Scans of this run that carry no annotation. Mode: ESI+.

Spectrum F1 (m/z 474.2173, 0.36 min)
#m/z (Th),Int.
132.102,1.000
86.098,0.332
145.050,0.113
163.060,0.091
133.103,0.050
132.079,0.037
365.107,0.033

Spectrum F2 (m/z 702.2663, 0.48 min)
#m/z (Th),Int.
362.096,1.000
163.059,0.857
365.105,0.567
325.115,0.373
145.050,0.271
353.095,0.162
343.125,0.107
272.068,0.098
281.070,0.092
127.038,0.078
164.063,0.071
91.040,0.067
363.102,0.054
326.118,0.049
97.028,0.045
263.065,0.043
191.037,0.034

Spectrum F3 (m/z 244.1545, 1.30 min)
#m/z (Th),Int.
146.060,1.000
144.082,0.595
118.066,0.529
188.072,0.355
143.072,0.269
115.055,0.133
170.066,0.122
128.059,0.101
162.967,0.071
163.912,0.056
207.018,0.051
91.050,0.050
190.963,0.050
148.941,0.050
127.053,0.047

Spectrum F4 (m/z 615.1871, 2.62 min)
#m/z (Th),Int.
337.102,1.000
338.111,0.174
301.070,0.125
279.093,0.076
242.035,0.074
475.985,0.070
452.923,0.069
465.052,0.068
505.517,0.063
280.093,0.061
564.875,0.056
195.108,0.055
422.935,0.053
457.884,0.053
288.022,0.051
354.947,0.051
426.922,0.050
215.079,0.047
187.074,0.047
387.941,0.047
471.408,0.047
530.645,0.046

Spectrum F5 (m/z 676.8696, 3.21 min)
#m/z (Th),Int.
116.072,1.000
183.148,0.501
588.344,0.467
582.660,0.316
157.106,0.288
171.080,0.244
129.104,0.240
136.074,0.239
217.078,0.222
102.058,0.219
211.145,0.213
579.010,0.212
130.058,0.193
215.142,0.189
408.249,0.181
432.294,0.178
199.073,0.177
569.338,0.173
197.128,0.157
382.255,0.156

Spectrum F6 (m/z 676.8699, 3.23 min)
#m/z (Th),Int.
116.072,1.000
183.151,0.507
588.017,0.424
157.104,0.382
211.145,0.378
112.085,0.324
102.055,0.275
217.083,0.254
431.298,0.231
490.307,0.177
181.058,0.173
588.683,0.173
110.068,0.172
183.116,0.168
469.947,0.158
185.092,0.155
339.238,0.155
512.824,0.155
513.341,0.152
195.107,0.147
649.716,0.146
226.155,0.145

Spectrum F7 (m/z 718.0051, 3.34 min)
#m/z (Th),Int.
183.149,1.000
215.139,0.822
156.076,0.783
636.961,0.744
211.144,0.634
637.293,0.417
298.178,0.389
637.630,0.312
110.070,0.303
637.961,0.212
157.092,0.169
184.157,0.155
153.099,0.153
243.135,0.149
299.183,0.119
197.128,0.118
197.145,0.117
269.161,0.113
463.234,0.110
201.107,0.109
613.227,0.105
630.967,0.105

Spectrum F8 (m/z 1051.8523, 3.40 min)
#m/z (Th),Int.
366.140,1.000
204.087,0.285
138.056,0.246
168.065,0.193
367.141,0.154
186.076,0.148
126.055,0.115
862.481,0.089
450.210,0.073
205.090,0.068
691.345,0.065
448.241,0.060
569.223,0.055
407.167,0.051
169.072,0.048
863.489,0.044
212.103,0.041
1005.024,0.041
139.054,0.040
110.071,0.038
837.389,0.038
237.140,0.038

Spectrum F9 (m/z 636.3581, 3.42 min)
#m/z (Th),Int.
420.231,1.000
448.227,0.843
110.072,0.697
363.207,0.650
183.149,0.623
420.730,0.612
294.183,0.592
208.106,0.564
588.350,0.556
252.108,0.548
393.216,0.500
322.178,0.457
468.756,0.395
205.118,0.367
627.352,0.362
209.094,0.343
379.171,0.337
211.145,0.308
421.234,0.270
589.351,0.259
169.133,0.240
159.112,0.236

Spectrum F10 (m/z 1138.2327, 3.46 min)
#m/z (Th),Int.
204.086,1.000
366.138,0.792
168.066,0.551
186.074,0.372
138.053,0.308
512.195,0.159
205.088,0.149
367.141,0.146
126.053,0.134
804.444,0.098
691.354,0.086
206.086,0.084
139.053,0.073
228.134,0.066
692.347,0.064
967.490,0.064
569.219,0.063
932.290,0.056
1050.846,0.055
408.224,0.054
1004.032,0.053
126.081,0.052

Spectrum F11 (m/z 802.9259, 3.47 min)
#m/z (Th),Int.
345.176,1.000
226.118,0.598
346.180,0.165
198.124,0.122
327.166,0.119
328.152,0.105
248.123,0.102
230.113,0.102
183.149,0.098
436.255,0.097
231.098,0.074
377.218,0.073
581.273,0.072
709.334,0.071
227.123,0.068
726.360,0.066
470.245,0.065
598.303,0.062
339.203,0.050
555.311,0.046
115.087,0.046
453.219,0.039

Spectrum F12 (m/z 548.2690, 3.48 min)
#m/z (Th),Int.
508.582,1.000
542.600,0.926
542.264,0.888
208.109,0.866
181.098,0.775
180.113,0.772
536.233,0.645
523.260,0.617
508.915,0.564
209.095,0.511
418.205,0.509
360.148,0.496
514.751,0.442
466.717,0.419
522.242,0.415
521.937,0.413
514.252,0.383
522.734,0.379
542.935,0.373
515.254,0.353
336.161,0.342
467.221,0.337

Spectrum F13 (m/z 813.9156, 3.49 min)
#m/z (Th),Int.
345.178,1.000
226.118,0.576
804.905,0.392
805.412,0.370
813.918,0.257
805.913,0.183
802.402,0.170
198.123,0.161
346.178,0.140
328.151,0.130
377.220,0.106
294.180,0.105
248.120,0.104
230.117,0.103
367.157,0.101
322.177,0.101
209.093,0.097
803.408,0.096
183.150,0.095
208.106,0.085
436.255,0.085
327.166,0.082

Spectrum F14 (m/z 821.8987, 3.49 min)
#m/z (Th),Int.
821.897,1.000
813.384,0.268
813.885,0.256
814.402,0.148
762.866,0.134
771.381,0.113
345.176,0.108
339.202,0.107
740.868,0.103
790.872,0.098
812.881,0.097
763.375,0.082
627.304,0.079
814.890,0.078
782.386,0.076
698.323,0.075
799.893,0.072
298.173,0.070
138.052,0.066
168.064,0.064
626.807,0.064
791.893,0.063

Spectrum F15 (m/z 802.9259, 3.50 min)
#m/z (Th),Int.
345.176,1.000
226.118,0.674
346.180,0.214
198.123,0.167
327.167,0.151
248.125,0.125
230.113,0.102
328.154,0.093
709.337,0.091
231.098,0.089
581.273,0.085
183.149,0.082
227.122,0.082
377.216,0.072
115.087,0.071
436.257,0.068
726.365,0.067
453.218,0.057
555.310,0.056
780.422,0.050
710.335,0.048
470.242,0.048

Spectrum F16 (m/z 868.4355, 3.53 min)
#m/z (Th),Int.
183.149,1.000
298.175,0.901
215.138,0.829
211.145,0.733
243.135,0.308
807.903,0.301
441.213,0.287
295.140,0.269
556.276,0.247
370.176,0.241
808.151,0.232
216.142,0.214
299.182,0.209
185.090,0.206
313.148,0.192
116.072,0.191
424.182,0.158
217.145,0.151
187.109,0.151
110.071,0.142
309.153,0.140
557.284,0.134

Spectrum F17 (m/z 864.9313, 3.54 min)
#m/z (Th),Int.
215.139,1.000
183.150,0.540
298.177,0.521
211.145,0.468
804.653,0.261
216.138,0.234
441.211,0.232
116.072,0.208
243.132,0.203
556.267,0.179
295.139,0.178
775.894,0.133
804.399,0.130
185.089,0.124
313.149,0.115
775.645,0.110
767.371,0.103
327.164,0.100
805.141,0.099
779.386,0.095
807.893,0.094
413.217,0.093

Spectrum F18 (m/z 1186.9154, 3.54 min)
#m/z (Th),Int.
366.139,1.000
204.086,0.619
138.057,0.441
168.064,0.418
274.094,0.179
186.080,0.178
167.032,0.143
144.068,0.106
968.491,0.105
367.141,0.095
238.080,0.092
569.233,0.084
368.142,0.074
407.162,0.073
1180.026,0.072
215.055,0.070
692.352,0.066
168.147,0.066
1178.241,0.063
1172.568,0.062
266.143,0.062
126.050,0.060

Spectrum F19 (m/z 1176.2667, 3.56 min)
#m/z (Th),Int.
366.139,1.000
204.088,0.808
138.053,0.414
168.065,0.337
186.076,0.202
367.139,0.145
1127.250,0.051
205.112,0.050
731.260,0.049
804.427,0.049
438.297,0.049
1081.599,0.048
169.069,0.048
862.481,0.047
139.058,0.046
569.217,0.044
878.343,0.042
513.197,0.041
408.183,0.040
421.026,0.039
84.046,0.038
863.481,0.038

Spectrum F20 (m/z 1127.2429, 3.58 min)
#m/z (Th),Int.
366.138,1.000
138.055,0.659
168.066,0.482
204.087,0.467
186.076,0.274
367.143,0.245
126.054,0.083
205.090,0.077
169.067,0.073
862.471,0.063
1080.580,0.062
569.222,0.056
917.509,0.048
292.106,0.043
144.063,0.041
732.274,0.039
1081.591,0.038
415.258,0.034
139.059,0.033
676.382,0.030

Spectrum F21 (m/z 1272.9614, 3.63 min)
#m/z (Th),Int.
204.087,1.000
366.141,0.943
168.067,0.725
138.055,0.441
274.094,0.422
512.199,0.416
186.076,0.208
367.147,0.173
292.102,0.151
275.096,0.140
205.090,0.140
256.087,0.126
368.144,0.120
126.052,0.111
293.105,0.107
569.217,0.099
407.164,0.098
1173.005,0.089
1170.552,0.085
1176.604,0.083
144.071,0.082
470.279,0.081

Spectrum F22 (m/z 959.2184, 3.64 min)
#m/z (Th),Int.
286.177,1.000
211.144,0.250
183.149,0.200
287.179,0.172
189.124,0.082
385.246,0.080
858.403,0.062
858.904,0.045
729.355,0.041
186.075,0.037
859.151,0.036
859.403,0.031
143.119,0.031

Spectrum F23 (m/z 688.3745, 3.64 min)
#m/z (Th),Int.
183.149,1.000
226.120,0.994
211.142,0.422
470.248,0.296
198.124,0.277
581.275,0.234
116.071,0.230
294.182,0.204
453.217,0.189
436.252,0.180
115.085,0.169
356.193,0.166
599.308,0.163
377.213,0.163
363.686,0.160
598.301,0.143
322.175,0.141
525.772,0.132
471.238,0.126
580.295,0.111
413.219,0.107
390.700,0.105

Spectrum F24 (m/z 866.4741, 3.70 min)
#m/z (Th),Int.
228.170,1.000
866.472,0.904
183.150,0.631
157.133,0.547
589.301,0.384
426.234,0.346
261.124,0.286
415.250,0.266
233.130,0.259
211.145,0.243
129.104,0.239
298.180,0.228
360.195,0.205
461.239,0.203
110.071,0.192
230.113,0.182
169.135,0.181
602.325,0.165
659.348,0.160
529.289,0.151
229.178,0.150
185.131,0.134

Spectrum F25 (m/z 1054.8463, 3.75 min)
#m/z (Th),Int.
228.171,1.000
211.143,0.365
183.150,0.288
229.175,0.150
327.244,0.099
138.059,0.088
939.776,0.082
979.462,0.082
940.094,0.077
204.087,0.073
979.125,0.070
667.285,0.067
1051.107,0.056
896.413,0.055
979.789,0.055
244.098,0.055
168.058,0.054
1012.471,0.052
978.783,0.052
896.073,0.049
938.908,0.049
902.400,0.049

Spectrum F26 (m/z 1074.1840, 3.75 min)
#m/z (Th),Int.
286.176,1.000
211.144,0.191
287.180,0.133
366.141,0.127
183.148,0.121
204.090,0.102
189.124,0.083
940.104,0.072
244.091,0.072
385.245,0.070
138.055,0.057
233.079,0.056
168.062,0.053
126.056,0.049
979.126,0.047
902.755,0.046
184.153,0.044
1071.529,0.043
212.147,0.042
570.323,0.040
837.097,0.039
226.118,0.039

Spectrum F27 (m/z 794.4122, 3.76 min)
#m/z (Th),Int.
226.119,1.000
345.175,0.774
228.172,0.333
294.187,0.332
183.148,0.281
453.211,0.242
709.340,0.231
199.178,0.225
581.274,0.224
204.088,0.224
366.137,0.221
377.217,0.219
260.106,0.213
168.064,0.204
211.143,0.194
274.092,0.184
138.056,0.182
470.249,0.181
780.411,0.175
198.127,0.175
555.304,0.175
346.182,0.162

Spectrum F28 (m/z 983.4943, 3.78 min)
#m/z (Th),Int.
204.087,1.000
138.054,0.993
274.094,0.749
366.140,0.708
168.067,0.590
186.076,0.399
292.099,0.301
205.087,0.242
167.034,0.220
512.197,0.215
197.042,0.208
126.054,0.163
280.169,0.154
179.033,0.137
367.233,0.131
275.094,0.111
232.083,0.102
862.481,0.102
233.082,0.100
353.251,0.091
86.098,0.087
933.516,0.087

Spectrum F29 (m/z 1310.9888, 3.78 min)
#m/z (Th),Int.
204.086,1.000
366.140,0.739
168.063,0.513
512.198,0.274
138.056,0.227
274.090,0.206
292.103,0.188
186.076,0.179
367.143,0.162
407.162,0.093
569.220,0.057
657.238,0.052
366.196,0.051
989.531,0.049
1279.709,0.047
144.066,0.045
966.257,0.045
415.253,0.041
1249.004,0.040
215.056,0.040
293.108,0.039
145.069,0.039

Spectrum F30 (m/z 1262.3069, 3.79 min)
#m/z (Th),Int.
366.140,1.000
204.087,0.356
168.066,0.285
138.054,0.261
274.091,0.225
367.143,0.127
186.076,0.114
292.104,0.057
862.469,0.050
569.224,0.050
657.225,0.043
917.523,0.041
407.165,0.039
169.070,0.038
863.478,0.035
205.090,0.035
1110.983,0.034

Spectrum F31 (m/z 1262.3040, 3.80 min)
#m/z (Th),Int.
366.141,1.000
138.055,0.434
168.066,0.368
204.088,0.273
274.090,0.191
292.100,0.166
186.077,0.135
367.139,0.097
197.047,0.079
407.162,0.056
1194.661,0.053
169.074,0.050
144.060,0.047
275.090,0.047
126.057,0.040
1193.663,0.038
179.031,0.038
512.184,0.036
541.294,0.036
187.078,0.035
1111.288,0.033
315.223,0.032

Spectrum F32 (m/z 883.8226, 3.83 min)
#m/z (Th),Int.
572.328,1.000
280.164,0.982
729.404,0.876
862.479,0.850
197.127,0.848
169.133,0.831
183.149,0.815
589.323,0.786
199.180,0.774
211.144,0.721
227.175,0.685
205.119,0.625
298.176,0.621
230.112,0.576
448.232,0.554
252.109,0.530
540.793,0.483
572.832,0.479
426.239,0.459
136.075,0.455
365.205,0.448
589.823,0.445

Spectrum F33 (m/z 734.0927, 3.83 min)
#m/z (Th),Int.
453.241,1.000
183.149,0.926
185.165,0.823
354.178,0.779
200.102,0.688
201.087,0.613
552.312,0.579
213.158,0.527
226.121,0.475
663.386,0.471
211.146,0.463
218.112,0.444
310.216,0.387
414.233,0.384
325.189,0.382
682.371,0.381
169.134,0.348
436.236,0.288
454.248,0.266
198.121,0.262
233.132,0.252
228.132,0.252

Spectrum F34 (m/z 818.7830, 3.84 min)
#m/z (Th),Int.
199.144,1.000
226.118,0.484
171.147,0.327
198.128,0.281
312.229,0.265
715.042,0.232
197.126,0.217
452.218,0.203
340.184,0.191
200.147,0.180
169.134,0.175
310.214,0.175
172.152,0.169
211.144,0.164
136.074,0.162
283.127,0.145
740.436,0.141
286.174,0.137
752.748,0.135
311.215,0.128
227.121,0.122
649.672,0.122

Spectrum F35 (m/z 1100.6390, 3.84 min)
#m/z (Th),Int.
366.138,1.000
274.090,0.622
1100.633,0.618
204.087,0.492
186.079,0.422
138.054,0.415
310.210,0.398
292.102,0.372
414.229,0.314
354.176,0.292
213.161,0.291
183.149,0.277
168.064,0.270
552.307,0.199
994.054,0.195
512.199,0.184
875.535,0.172
965.533,0.165
453.247,0.157
395.300,0.143
994.564,0.141
427.244,0.129

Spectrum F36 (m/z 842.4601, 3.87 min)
#m/z (Th),Int.
270.180,1.000
171.112,0.796
226.118,0.446
227.101,0.252
271.184,0.239
383.265,0.226
169.133,0.189
197.129,0.186
225.160,0.176
340.187,0.156
198.125,0.121
143.120,0.120
211.143,0.106
452.216,0.102
136.077,0.100
715.374,0.098
600.274,0.090
283.127,0.087
115.086,0.082
752.750,0.078
423.228,0.072
726.360,0.066

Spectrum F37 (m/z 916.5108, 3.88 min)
#m/z (Th),Int.
345.176,1.000
226.119,0.419
346.179,0.152
780.424,0.120
327.165,0.079
198.124,0.078
328.152,0.077
697.371,0.077
436.256,0.072
555.315,0.072
183.148,0.059
231.098,0.049
227.120,0.049
355.235,0.043
248.124,0.036
227.175,0.036
598.304,0.035
781.431,0.035
230.116,0.034
696.415,0.034

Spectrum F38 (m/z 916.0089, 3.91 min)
#m/z (Th),Int.
345.177,1.000
226.119,0.685
438.233,0.382
436.260,0.145
323.168,0.101
555.309,0.088
351.199,0.087
115.086,0.084
227.108,0.078
697.364,0.073
346.179,0.072
328.150,0.071
198.124,0.070
439.232,0.068
379.194,0.065
780.417,0.063
327.164,0.057
598.307,0.055
248.125,0.054
478.260,0.054
698.374,0.053
591.355,0.053

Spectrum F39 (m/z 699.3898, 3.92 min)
#m/z (Th),Int.
226.119,1.000
438.232,0.487
600.318,0.352
323.174,0.289
217.134,0.219
257.124,0.214
439.236,0.214
624.366,0.191
327.166,0.172
339.203,0.172
260.108,0.160
245.134,0.149
198.128,0.148
436.256,0.145
501.243,0.142
356.194,0.141
183.149,0.122
511.286,0.118
295.177,0.116
212.136,0.111
341.178,0.108
233.093,0.104

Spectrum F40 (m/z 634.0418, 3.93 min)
#m/z (Th),Int.
226.117,1.000
354.177,0.682
233.127,0.654
243.146,0.380
116.070,0.376
183.150,0.293
453.247,0.282
261.122,0.267
454.248,0.252
552.319,0.244
198.121,0.235
524.312,0.216
599.359,0.191
211.144,0.188
115.089,0.184
550.325,0.165
416.279,0.163
337.147,0.161
376.195,0.158
234.133,0.153
197.131,0.152
101.079,0.138

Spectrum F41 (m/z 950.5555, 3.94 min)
#m/z (Th),Int.
376.186,1.000
261.124,0.975
950.554,0.768
233.127,0.606
762.479,0.415
663.902,0.344
226.119,0.249
762.966,0.246
279.132,0.239
712.933,0.233
663.393,0.232
354.175,0.217
453.249,0.198
763.474,0.173
475.249,0.170
552.319,0.170
262.129,0.145
713.433,0.133
664.417,0.130
197.127,0.104
607.881,0.101
360.186,0.100

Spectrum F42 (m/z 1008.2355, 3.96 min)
#m/z (Th),Int.
414.233,1.000
226.118,0.736
354.179,0.618
355.175,0.506
218.113,0.340
453.247,0.328
899.524,0.317
613.339,0.295
200.101,0.259
201.087,0.250
849.991,0.243
325.192,0.219
900.031,0.212
256.108,0.203
243.147,0.199
552.311,0.192
169.133,0.177
888.993,0.174
873.547,0.173
356.182,0.169
662.867,0.162
227.120,0.155

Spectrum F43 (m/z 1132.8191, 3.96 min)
#m/z (Th),Int.
204.086,1.000
366.139,0.657
274.091,0.492
168.066,0.476
292.102,0.351
138.054,0.298
186.076,0.288
512.198,0.175
205.087,0.112
407.170,0.088
126.055,0.080
862.472,0.069
167.033,0.058
205.117,0.058
275.101,0.053
256.082,0.053
824.484,0.052
896.483,0.052
367.143,0.050
179.030,0.049
199.178,0.049
666.352,0.048

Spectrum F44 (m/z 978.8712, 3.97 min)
#m/z (Th),Int.
367.234,1.000
268.165,0.924
480.315,0.765
313.187,0.655
580.341,0.614
792.495,0.455
973.503,0.418
978.872,0.408
226.117,0.400
169.097,0.349
581.348,0.331
381.247,0.329
793.500,0.308
973.994,0.284
169.134,0.282
874.818,0.271
452.320,0.261
974.503,0.254
368.238,0.252
204.086,0.249
478.264,0.247
481.274,0.228

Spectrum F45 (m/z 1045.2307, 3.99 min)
#m/z (Th),Int.
372.151,1.000
243.109,0.978
485.235,0.863
784.938,0.677
862.476,0.671
426.233,0.656
598.319,0.585
280.165,0.570
785.443,0.561
572.329,0.506
782.907,0.471
729.403,0.469
644.835,0.457
783.408,0.430
169.134,0.406
197.129,0.406
448.229,0.402
701.378,0.390
863.477,0.390
572.829,0.384
687.380,0.375
298.176,0.369

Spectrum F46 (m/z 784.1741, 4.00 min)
#m/z (Th),Int.
243.108,1.000
372.150,0.887
280.165,0.752
205.118,0.618
136.076,0.597
183.149,0.590
485.234,0.560
729.406,0.558
252.109,0.544
169.133,0.491
211.144,0.486
448.229,0.482
226.082,0.456
197.128,0.403
110.073,0.394
282.179,0.376
519.266,0.363
230.114,0.353
701.374,0.339
132.078,0.302
298.173,0.295
365.206,0.293

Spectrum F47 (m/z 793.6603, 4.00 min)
#m/z (Th),Int.
243.109,1.000
372.152,0.673
226.082,0.472
132.075,0.452
110.073,0.407
183.149,0.355
296.088,0.311
355.125,0.287
252.107,0.282
199.180,0.277
485.247,0.255
338.094,0.220
415.253,0.212
227.172,0.202
230.112,0.196
280.164,0.192
205.118,0.190
136.072,0.185
266.126,0.180
228.131,0.175
468.212,0.173
598.323,0.167

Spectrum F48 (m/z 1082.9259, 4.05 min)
#m/z (Th),Int.
862.479,1.000
784.941,0.994
426.232,0.844
572.328,0.805
598.320,0.717
839.947,0.705
785.444,0.701
485.235,0.692
839.448,0.663
1082.918,0.616
280.166,0.592
711.401,0.565
415.257,0.547
197.128,0.531
729.405,0.530
1052.562,0.521
408.226,0.500
757.919,0.458
758.426,0.456
298.176,0.442
205.118,0.434
356.191,0.430

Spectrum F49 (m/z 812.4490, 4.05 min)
#m/z (Th),Int.
280.165,1.000
211.141,0.878
205.120,0.871
228.133,0.837
197.128,0.800
485.236,0.791
136.075,0.759
282.181,0.687
519.266,0.665
298.177,0.632
448.228,0.616
183.150,0.606
729.406,0.599
252.109,0.579
356.195,0.559
572.330,0.547
426.238,0.499
468.211,0.496
101.072,0.494
577.307,0.482
757.916,0.471
230.112,0.466

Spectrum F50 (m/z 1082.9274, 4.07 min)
#m/z (Th),Int.
862.477,1.000
485.235,0.994
784.940,0.883
785.443,0.865
426.236,0.846
598.318,0.733
572.331,0.629
863.483,0.613
729.403,0.610
169.133,0.583
197.130,0.581
280.165,0.564
666.361,0.552
839.955,0.551
711.404,0.477
356.194,0.470
230.111,0.461
572.832,0.459
1052.563,0.452
298.175,0.443
448.231,0.440
415.255,0.433

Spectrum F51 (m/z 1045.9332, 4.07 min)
#m/z (Th),Int.
414.234,1.000
354.175,0.542
453.246,0.447
369.190,0.386
218.113,0.309
387.202,0.307
300.173,0.298
956.071,0.259
226.118,0.240
468.260,0.232
552.323,0.230
415.239,0.200
325.186,0.198
613.334,0.181
355.178,0.149
888.983,0.148
200.104,0.146
873.547,0.139
956.568,0.131
201.087,0.131
906.534,0.130
438.231,0.129

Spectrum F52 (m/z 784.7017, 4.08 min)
#m/z (Th),Int.
226.119,1.000
300.170,0.746
354.180,0.667
468.262,0.469
272.177,0.379
141.103,0.333
453.243,0.307
663.416,0.263
183.148,0.262
200.103,0.261
301.176,0.240
414.228,0.226
552.314,0.225
340.193,0.218
369.197,0.215
201.085,0.202
200.138,0.198
169.133,0.192
387.199,0.190
243.150,0.188
227.121,0.184
218.111,0.173

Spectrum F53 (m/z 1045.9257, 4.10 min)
#m/z (Th),Int.
414.235,1.000
369.193,0.677
453.250,0.626
354.176,0.556
552.313,0.444
387.202,0.369
300.167,0.346
415.245,0.319
468.266,0.285
197.129,0.279
956.072,0.278
906.539,0.272
408.221,0.263
226.119,0.251
426.236,0.234
862.469,0.232
955.567,0.213
965.560,0.213
783.400,0.207
355.190,0.205
280.165,0.199
169.132,0.194

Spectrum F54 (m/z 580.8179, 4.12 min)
#m/z (Th),Int.
201.123,1.000
110.071,0.350
183.150,0.251
116.070,0.169
251.151,0.137
202.125,0.120
466.243,0.109
494.238,0.100
364.240,0.087
229.131,0.082
365.189,0.073
223.156,0.070
411.193,0.069
230.116,0.066
321.657,0.062
347.183,0.062
369.097,0.062
359.166,0.061
483.960,0.061
183.112,0.057
301.197,0.057
226.084,0.055

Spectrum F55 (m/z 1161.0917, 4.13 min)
#m/z (Th),Int.
204.087,1.000
366.138,0.932
138.055,0.484
274.090,0.406
186.075,0.344
168.065,0.320
438.237,0.154
512.200,0.145
205.094,0.139
126.055,0.136
292.102,0.099
275.094,0.092
121.030,0.087
1158.309,0.086
145.054,0.082
367.141,0.082
529.289,0.079
139.053,0.075
340.266,0.065
426.235,0.064
1158.657,0.061
396.157,0.057

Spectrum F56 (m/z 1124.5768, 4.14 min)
#m/z (Th),Int.
366.138,1.000
204.086,0.925
138.055,0.542
168.065,0.458
274.093,0.343
186.075,0.276
367.142,0.237
126.056,0.171
292.103,0.158
227.175,0.147
167.034,0.117
144.064,0.105
205.090,0.095
199.180,0.095
256.080,0.084
368.143,0.075
172.061,0.072
341.220,0.072
138.080,0.072
862.482,0.071
569.220,0.068
1045.575,0.066

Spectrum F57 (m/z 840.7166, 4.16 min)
#m/z (Th),Int.
280.166,1.000
183.149,0.720
205.118,0.712
199.181,0.684
448.232,0.660
729.402,0.633
252.108,0.541
227.175,0.534
136.076,0.487
211.145,0.467
365.206,0.453
711.403,0.392
243.110,0.378
572.327,0.373
197.129,0.341
598.320,0.339
757.918,0.333
169.135,0.326
372.150,0.313
230.111,0.303
758.421,0.297
282.182,0.296

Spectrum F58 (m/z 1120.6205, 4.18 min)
#m/z (Th),Int.
862.476,1.000
199.180,0.816
784.940,0.802
426.237,0.707
785.444,0.679
598.319,0.649
243.109,0.586
572.327,0.570
896.493,0.521
1120.624,0.493
485.234,0.491
408.224,0.490
227.174,0.476
448.230,0.459
341.220,0.445
711.404,0.436
197.129,0.436
169.134,0.407
280.166,0.403
814.457,0.402
895.992,0.401
757.916,0.393

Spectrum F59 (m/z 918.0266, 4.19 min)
#m/z (Th),Int.
354.177,1.000
226.119,0.933
414.235,0.521
211.144,0.473
183.148,0.451
436.255,0.407
323.172,0.320
453.245,0.316
218.113,0.284
343.195,0.274
200.104,0.274
201.086,0.244
243.144,0.237
355.180,0.228
873.558,0.216
552.321,0.207
233.127,0.203
812.439,0.188
613.339,0.180
889.524,0.178
415.238,0.171
226.151,0.167

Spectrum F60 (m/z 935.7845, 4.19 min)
#m/z (Th),Int.
354.177,1.000
414.235,0.915
226.118,0.755
218.115,0.483
889.525,0.399
890.022,0.391
905.485,0.364
243.146,0.351
323.172,0.286
201.086,0.267
415.241,0.238
873.556,0.236
711.066,0.232
453.244,0.227
200.103,0.220
906.490,0.193
185.128,0.189
325.185,0.186
648.440,0.185
890.525,0.177
198.122,0.176
226.153,0.170

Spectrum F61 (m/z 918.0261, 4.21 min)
#m/z (Th),Int.
226.118,1.000
354.178,0.958
414.234,0.635
436.257,0.476
243.144,0.420
201.085,0.342
218.114,0.341
183.149,0.340
323.170,0.298
453.245,0.286
211.143,0.277
873.546,0.274
227.123,0.273
613.334,0.262
226.157,0.260
355.178,0.225
648.445,0.223
204.086,0.221
889.511,0.215
212.145,0.189
233.128,0.181
437.261,0.180

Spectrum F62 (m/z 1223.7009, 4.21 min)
#m/z (Th),Int.
1223.695,1.000
323.175,0.461
183.147,0.367
211.146,0.349
204.084,0.342
436.260,0.330
226.119,0.311
1161.997,0.226
646.398,0.209
1186.031,0.206
1162.320,0.201
226.151,0.192
552.324,0.181
366.142,0.162
325.217,0.147
889.492,0.145
414.237,0.140
505.308,0.138
1018.578,0.135
1113.633,0.135
198.124,0.131
126.052,0.122

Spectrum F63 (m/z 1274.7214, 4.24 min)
#m/z (Th),Int.
438.235,1.000
439.237,0.258
323.172,0.103
1051.595,0.068
226.119,0.059
1059.618,0.045
341.180,0.044
551.320,0.040
440.238,0.039
1052.597,0.033

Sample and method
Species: Homo sapiens
Instrument: maXis
Extract: methanol-water (4:1)
Method: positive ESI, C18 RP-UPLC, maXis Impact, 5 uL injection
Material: breast milk
Clinical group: healthy
Keywords: breast milk, GNPS, SEED CMI
